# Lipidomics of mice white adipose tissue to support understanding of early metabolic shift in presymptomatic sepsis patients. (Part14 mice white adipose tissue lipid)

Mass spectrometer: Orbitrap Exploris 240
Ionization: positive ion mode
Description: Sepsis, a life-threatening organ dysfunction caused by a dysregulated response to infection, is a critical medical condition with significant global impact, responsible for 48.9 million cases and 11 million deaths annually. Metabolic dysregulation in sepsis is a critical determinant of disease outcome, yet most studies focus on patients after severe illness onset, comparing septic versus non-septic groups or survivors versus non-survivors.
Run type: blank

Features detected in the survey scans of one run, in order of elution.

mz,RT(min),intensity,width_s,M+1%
222.112,1.51,1.9e5,30,-
304.300,1.51,1.8e5,29,-
584.188,1.51,1.6e5,3,-
239.149,1.51,1.5e5,29,-
436.400,1.51,1.4e5,3,-
455.193,1.51,1.3e5,3,-
568.155,1.52,7.7e5,4,-
431.068,1.52,5.9e5,5,39
685.578,1.52,2.1e5,3,-
544.120,1.52,1.5e5,3,-
466.105,1.52,1.4e5,3,-
425.410,1.52,1.3e5,3,-
505.087,1.53,1.1e6,4,51
561.053,1.53,3.3e5,3,57
545.079,1.53,2.7e5,3,43
582.171,1.53,2.1e5,3,-
237.127,1.53,2.0e5,3,-
472.325,1.53,1.4e5,3,-
571.154,1.53,1.3e5,3,-
848.516,1.53,1.3e5,29,-
412.379,1.55,6.7e5,3,24
319.284,1.56,4.5e5,4,22
710.395,1.57,1.4e6,3,39
373.080,1.57,7.9e5,4,31
637.306,1.57,7.7e5,3,41
558.135,1.57,3.6e5,5,51
682.363,1.58,5.8e5,4,48
595.137,1.58,3.3e5,4,58
696.380,1.58,2.0e5,4,51
614.484,1.58,1.7e5,11,-
275.258,1.59,1.4e5,4,-
570.458,1.63,2.1e5,16,-
630.171,1.64,2.2e5,4,-
613.146,1.65,2.2e5,5,50
658.206,1.65,1.6e5,4,64
597.135,1.66,1.5e5,8,-
219.174,1.67,2.9e5,11,-
526.431,1.67,2.9e5,15,27
354.337,1.70,1.9e5,4,21
482.405,1.71,3.0e5,16,24
523.097,1.72,1.2e6,6,45
540.124,1.72,9.8e5,3,47
568.155,1.72,7.2e5,4,45
429.089,1.72,2.5e5,10,-
561.053,1.72,2.1e5,5,48
505.087,1.73,1.1e6,5,48
630.171,1.73,3.7e5,5,-
438.379,1.75,2.0e5,23,32
356.070,1.78,2.2e5,6,-
613.146,1.78,2.1e5,5,63
312.362,1.81,1.5e5,5,-
475.198,1.81,1.3e5,5,-
521.118,1.83,6.5e5,4,47
373.081,1.83,2.6e5,5,31
300.290,1.83,2.3e5,4,18
584.187,1.83,2.2e5,4,-
556.154,1.83,2.1e5,5,52
585.188,1.83,1.4e5,3,61
630.171,1.86,3.4e5,5,53
672.526,1.86,1.7e5,4,34
568.155,1.88,1.0e6,3,49
540.124,1.88,8.6e5,4,49
561.053,1.88,2.9e5,4,46
545.079,1.88,2.4e5,4,-
582.171,1.88,2.1e5,4,55
629.196,1.88,1.6e5,29,-
540.161,1.88,1.4e5,4,53
432.280,1.88,1.3e5,29,-
628.500,1.90,2.0e5,5,39
369.384,1.91,1.7e5,5,25
387.311,1.92,5.8e5,5,26
427.303,1.92,4.2e5,5,30
450.379,1.92,2.1e5,3,23
405.321,1.92,1.6e5,5,25
422.348,1.92,1.5e5,4,28
584.473,1.94,2.7e5,3,-
354.336,1.95,1.7e5,3,-
226.042,2.00,2.0e6,3,-
300.061,2.00,1.9e6,5,-
227.452,2.00,1.7e6,4,-
536.165,2.00,1.0e6,6,-
268.978,2.02,1.5e6,5,-
301.059,2.02,1.5e6,5,-
581.189,2.02,1.4e6,5,-
267.000,2.02,1.4e6,5,-
598.187,2.02,1.1e6,6,-
238.099,2.02,8.9e5,7,-
429.089,2.03,1.3e6,5,-
570.191,2.05,6.9e5,3,-
523.097,2.09,1.1e6,3,39
597.116,2.09,9.9e5,5,-
540.123,2.09,8.6e5,6,-
616.142,2.09,6.1e5,5,-
568.156,2.09,3.5e5,3,-
282.905,2.09,3.0e5,4,-
542.122,2.09,2.8e5,3,-
422.399,2.09,2.7e5,3,-
561.053,2.09,1.7e5,3,-
615.143,2.10,7.0e5,5,-
480.157,2.10,4.4e5,5,-
704.214,2.10,1.7e5,3,-
452.395,2.11,3.7e5,4,27
642.174,2.11,1.5e5,3,-
222.112,2.13,1.8e5,6,-
468.390,2.13,1.8e5,46,-
714.606,2.14,1.9e6,2,45
742.637,2.14,1.4e6,3,-
728.625,2.14,5.7e5,3,-
690.140,2.14,5.1e5,3,64
702.214,2.14,3.3e5,48,-
632.152,2.14,3.1e5,4,63
484.228,2.14,1.8e5,7,-
452.183,2.14,1.7e5,4,-
424.363,2.14,1.6e5,41,-
760.464,2.14,1.5e5,46,-
389.112,2.14,1.4e5,14,-
499.189,2.15,4.9e5,7,32
689.584,2.15,3.3e5,5,-
709.541,2.15,3.2e5,6,56
437.219,2.15,2.0e5,7,-
430.201,2.15,1.9e5,6,-
473.196,2.15,1.7e5,8,-
652.543,2.15,1.7e5,5,-
777.233,2.15,1.6e5,46,-
374.307,2.15,1.4e5,5,-
897.395,2.15,1.3e5,6,-
798.426,2.16,7.2e5,5,48
704.585,2.16,6.4e5,6,42
401.247,2.16,3.0e5,7,-
834.401,2.16,2.4e5,5,51
350.255,2.16,2.4e5,9,-
408.368,2.16,1.9e5,6,36
426.226,2.16,1.3e5,8,-
683.543,2.17,1.8e6,3,-
735.485,2.17,1.6e6,3,39
685.521,2.17,1.5e6,5,26
762.504,2.17,1.4e6,3,42
1037.772,2.17,1.2e6,3,59
680.535,2.17,9.4e5,3,98
797.475,2.17,7.7e5,5,37
712.514,2.17,7.0e5,4,-
729.536,2.17,6.6e5,5,51
399.259,2.17,6.4e5,5,29
685.030,2.17,6.3e5,3,-
369.240,2.17,5.5e5,3,27
769.471,2.17,4.8e5,4,63
432.227,2.17,4.0e5,3,-
813.500,2.17,3.6e5,3,-
669.548,2.17,3.3e5,6,47
1036.775,2.17,3.1e5,3,-
712.589,2.17,3.1e5,5,-
688.525,2.17,2.9e5,4,49
891.103,2.17,2.6e5,3,142
913.631,2.17,2.4e5,2,100
748.491,2.17,2.1e5,3,139
545.195,2.17,1.9e5,7,-
785.443,2.17,1.7e5,5,-
712.477,2.17,1.6e5,4,-
433.210,2.17,1.5e5,4,-
684.030,2.17,1.4e5,3,-
331.284,2.18,1.8e6,4,20
706.990,2.18,5.1e5,3,48
651.537,2.18,4.6e5,5,-
729.487,2.18,4.0e5,5,40
875.472,2.18,2.5e5,5,-
749.504,2.18,2.4e5,3,-
669.156,2.18,2.4e5,4,61
853.661,2.18,2.0e5,3,-
348.311,2.18,1.8e5,4,-
703.588,2.18,1.8e5,5,-
391.342,2.18,1.7e5,5,-
239.237,2.18,1.7e5,4,-
444.254,2.18,1.5e5,5,-
431.208,2.18,1.5e5,4,-
801.434,2.18,1.4e5,5,-
744.454,2.18,1.4e5,6,-
1043.787,2.18,1.4e5,3,-
447.099,2.19,1.5e6,4,38
706.507,2.19,7.8e5,7,-
429.089,2.19,5.9e5,6,41
425.222,2.19,4.6e5,7,-
515.162,2.19,2.8e5,7,-
241.074,2.19,2.7e5,3,-
654.332,2.19,1.5e5,8,-
783.458,2.19,1.4e5,5,-
483.226,2.20,7.2e5,7,-
736.453,2.20,3.9e5,5,-
533.280,2.20,3.8e5,5,-
820.408,2.20,2.9e5,7,-
630.171,2.20,2.6e5,3,48
236.168,2.20,2.5e5,8,-
815.477,2.20,1.5e5,5,-
710.508,2.20,1.5e5,5,-
819.457,2.20,1.4e5,5,-
865.444,2.20,1.4e5,4,-
727.598,2.21,3.0e5,3,-
582.457,2.21,1.8e5,4,-
1360.072,2.21,1.6e5,5,-
456.263,2.21,1.3e5,5,-
408.308,2.22,1.7e6,4,28
614.143,2.22,1.4e6,4,51
597.116,2.22,8.5e5,5,50
728.623,2.22,5.4e5,3,34
424.283,2.22,4.9e5,4,42
713.611,2.22,4.1e5,3,-
211.169,2.22,3.9e5,4,-
741.640,2.22,3.7e5,5,-
244.191,2.22,3.0e5,4,-
221.175,2.22,2.8e5,3,-
266.173,2.22,2.6e5,3,-
227.212,2.22,2.5e5,3,-
209.154,2.22,2.5e5,4,-
704.214,2.22,1.8e5,3,-
567.177,2.22,1.8e5,7,-
467.199,2.22,1.5e5,10,-
778.232,2.22,1.3e5,33,63
459.416,2.23,1.9e6,4,29
742.637,2.23,1.8e6,4,42
448.185,2.23,1.3e6,4,-
445.400,2.23,1.1e6,3,30
250.178,2.23,6.3e5,4,-
375.095,2.23,5.1e5,5,24
226.180,2.23,4.1e5,4,-
450.183,2.23,2.8e5,4,-
210.185,2.23,2.6e5,3,-
274.274,2.23,1.7e5,47,-
514.154,2.23,1.4e5,5,-
354.285,2.23,1.3e5,41,-
581.104,2.23,1.3e5,3,-
476.217,2.25,1.4e6,4,46
505.087,2.25,7.3e5,10,39
449.186,2.25,6.8e5,4,-
431.159,2.25,3.8e5,4,-
526.431,2.25,2.3e5,43,33
779.676,2.25,2.2e5,3,-
240.096,2.25,1.8e5,43,-
242.121,2.25,1.6e5,46,-
312.362,2.25,1.6e5,4,-
255.944,2.25,1.5e5,40,-
347.316,2.25,1.5e5,4,-
267.001,2.25,1.4e5,4,-
224.128,2.26,1.0e6,42,-
490.232,2.26,2.7e5,3,-
778.673,2.26,2.5e5,3,-
484.417,2.26,1.9e5,4,-
716.438,2.26,1.6e5,20,-
382.316,2.26,1.4e5,5,-
718.172,2.27,5.2e5,3,62
732.188,2.27,2.3e5,3,60
512.416,2.27,1.8e5,48,-
746.203,2.27,1.4e5,12,-
426.343,2.27,1.4e5,40,-
690.141,2.28,1.6e6,4,61
568.156,2.28,8.8e5,5,48
582.172,2.28,2.7e5,4,51
538.432,2.28,1.7e5,3,-
561.053,2.29,3.4e5,5,54
545.079,2.29,2.9e5,5,42
314.342,2.29,1.8e5,8,-
543.340,2.29,1.4e5,4,-
521.116,2.29,1.3e5,3,-
494.173,2.32,2.0e5,4,47
874.483,2.34,4.2e5,4,67
494.405,2.34,1.4e5,4,36
463.131,2.35,9.1e5,7,42
547.083,2.35,4.2e5,4,42
623.064,2.35,2.6e5,5,48
744.203,2.35,1.4e5,7,53
415.037,2.35,1.3e5,10,29
704.191,2.36,8.8e5,5,63
480.157,2.36,7.3e5,5,44
669.156,2.36,1.8e5,4,49
687.165,2.36,1.3e5,3,-
725.278,2.38,6.4e5,7,54
597.116,2.40,8.5e5,5,51
579.106,2.40,3.6e5,6,47
615.143,2.40,2.9e5,11,-
718.173,2.42,2.2e5,4,54
690.141,2.43,1.3e6,5,58
559.132,2.43,9.4e5,4,53
575.106,2.43,7.5e5,5,53
597.224,2.43,4.3e5,5,-
357.049,2.43,2.8e5,4,25
300.062,2.43,1.6e5,4,-
568.192,2.43,1.5e5,5,53
459.416,2.44,1.8e6,4,30
431.384,2.44,1.5e6,4,26
228.196,2.44,1.5e6,4,14
445.400,2.44,7.3e5,4,26
244.191,2.44,6.1e5,4,11
250.178,2.44,5.3e5,4,12
408.308,2.44,2.7e5,4,27
226.180,2.44,2.6e5,4,-
424.282,2.44,2.5e5,4,23
211.169,2.44,2.3e5,4,-
209.154,2.44,1.9e5,4,-
245.175,2.44,1.3e5,4,-
299.078,2.44,1.3e5,5,-
484.436,2.46,1.6e5,5,38
704.190,2.51,5.2e5,5,64
597.116,2.55,5.9e5,5,49
614.143,2.56,8.2e5,5,49
579.106,2.57,1.8e5,9,-
429.089,2.60,1.7e6,4,39
464.126,2.60,1.3e6,4,42
547.402,2.60,1.2e6,4,36
485.055,2.60,7.9e5,4,48
474.313,2.60,6.3e5,4,32
519.371,2.60,3.3e5,4,29
228.105,2.60,1.5e5,41,-
533.387,2.60,1.3e5,5,32
431.068,2.61,2.6e5,5,31
340.394,2.63,1.6e5,6,-
410.399,2.65,1.2e6,5,30
519.139,2.65,6.5e5,5,46
705.191,2.65,2.2e5,6,-
706.190,2.67,1.9e5,6,38
690.141,2.69,4.6e5,4,54
454.426,2.74,2.1e5,4,29
455.334,2.80,4.9e5,5,24
450.379,2.80,1.9e5,5,32
575.106,2.80,1.7e5,5,52
519.139,2.81,6.7e5,5,47
415.342,2.81,5.0e5,5,27
582.208,2.81,4.2e5,6,46
559.132,2.81,1.7e5,5,54
433.352,2.81,1.5e5,5,25
614.142,2.86,3.1e5,3,-
706.191,2.86,1.6e5,5,-
430.089,2.94,2.0e6,3,-
227.452,2.94,1.8e6,6,-
227.448,2.94,1.8e6,4,-
375.096,2.94,1.8e6,5,-
248.059,2.94,1.8e6,5,-
672.205,2.94,1.5e6,7,-
312.363,3.00,1.5e6,3,-
443.268,3.00,9.0e5,3,-
511.255,3.00,3.4e5,2,-
747.592,3.02,1.3e6,3,-
770.667,3.02,2.8e5,3,-
222.112,3.02,1.9e5,8,-
224.128,3.03,8.1e5,10,-
642.174,3.03,3.2e5,5,-
580.106,3.03,2.2e5,3,-
687.257,3.03,1.7e5,3,-
644.173,3.03,1.7e5,3,-
581.104,3.03,1.5e5,3,-
704.193,3.04,2.5e5,3,71
760.463,3.04,2.1e5,26,-
214.918,3.04,2.0e5,6,-
255.944,3.04,1.6e5,3,-
732.223,3.04,1.3e5,3,-
760.257,3.05,2.0e5,4,-
521.328,3.05,1.5e5,11,-
385.117,3.05,1.4e5,2,-
232.928,3.05,1.4e5,3,-
644.494,3.05,1.4e5,5,-
660.488,3.07,1.8e5,16,-
558.422,3.07,1.4e5,31,-
688.161,3.09,1.0e6,5,64
671.135,3.09,7.3e5,4,57
778.210,3.09,2.9e5,3,77
637.468,3.09,1.6e5,5,-
499.314,3.09,1.5e5,4,-
582.207,3.10,5.9e5,3,52
792.191,3.10,2.5e5,2,-
304.300,3.10,2.5e5,41,-
274.274,3.11,2.5e5,9,-
615.454,3.11,2.1e5,7,80
512.259,3.11,2.0e5,7,-
501.227,3.11,1.8e5,7,-
730.121,3.11,1.5e5,4,-
520.332,3.11,1.4e5,9,-
764.159,3.13,1.1e6,4,-
765.159,3.13,8.8e5,3,66
371.241,3.13,6.7e5,7,21
284.295,3.13,2.3e5,4,-
704.213,3.13,1.7e5,6,-
849.517,3.13,1.7e5,8,-
654.514,3.13,1.6e5,3,-
847.516,3.13,1.5e5,5,-
465.250,3.13,1.5e5,6,-
785.599,3.14,8.6e5,4,56
762.570,3.14,6.7e5,6,-
768.578,3.14,6.5e5,4,-
427.291,3.14,6.2e5,5,30
768.651,3.14,3.9e5,5,-
527.220,3.14,3.5e5,7,-
1127.883,3.14,2.3e5,3,-
759.651,3.14,2.0e5,5,-
472.285,3.14,1.5e5,6,-
850.252,3.14,1.4e5,10,-
1040.634,3.14,1.3e5,7,-
791.548,3.15,1.9e6,4,41
741.583,3.15,1.7e6,4,42
763.053,3.15,9.2e5,3,40
741.093,3.15,9.0e5,3,-
1121.866,3.15,8.7e5,3,72
760.647,3.15,7.6e5,5,39
853.539,3.15,6.3e5,5,58
